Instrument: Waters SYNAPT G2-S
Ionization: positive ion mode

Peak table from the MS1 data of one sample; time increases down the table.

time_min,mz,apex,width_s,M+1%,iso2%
16.78,557.4464,2.8e2,40,-,-
16.78,149.0832,2.7e2,28,-,-
16.84,750.5194,9.7e2,114,-,-
16.84,848.7761,6.7e2,45,-,-
16.84,359.0104,5.8e2,187,-,-
16.84,380.2943,5.5e2,57,-,-
16.84,220.1691,5.2e2,85,-,-
16.84,149.0452,4.8e2,271,-,-
16.84,833.7335,4.4e2,82,-,-
16.84,818.6659,3.5e2,37,-,-
16.84,125.0605,3.4e2,53,-,-
16.92,838.2403,9.6e2,65,39,-
16.92,297.2171,8.4e2,65,-,-
16.92,752.2413,8.1e2,32,-,-
16.92,372.0649,7.8e2,114,-,-
16.92,238.1802,5.2e2,263,-,-
16.92,521.1332,5.1e2,57,-,-
16.92,210.1695,4.6e2,85,-,-
16.98,696.6485,4.5e2,57,-,-
16.98,710.1942,4.5e2,21,-,-
16.98,251.1769,3.4e2,37,-,-
16.98,640.5860,2.5e2,32,-,-
17.06,206.1178,1.0e3,227,-,-
17.06,723.5150,6.4e2,50,-,-
17.06,765.5376,2.6e2,53,-,-
17.12,399.2503,8.8e2,174,-,-
17.12,358.0683,7.9e2,97,-,-
17.12,794.7131,6.8e2,109,-,-
17.12,836.7743,5.7e2,28,-,-
17.12,209.0297,5.0e2,90,-,-
17.12,841.6480,3.0e2,32,-,-
17.12,137.0960,2.9e2,33,-,-
17.18,504.1066,8.6e2,147,-,-
17.18,344.9917,6.3e2,167,-,-
17.18,750.5290,6.2e2,33,-,-
17.18,173.0778,5.5e2,69,-,-
17.18,118.0658,5.3e2,352,-,-
17.18,520.1377,4.8e2,183,-,-
17.18,816.6438,4.8e2,90,-,-
17.18,402.3554,4.5e2,72,-,-
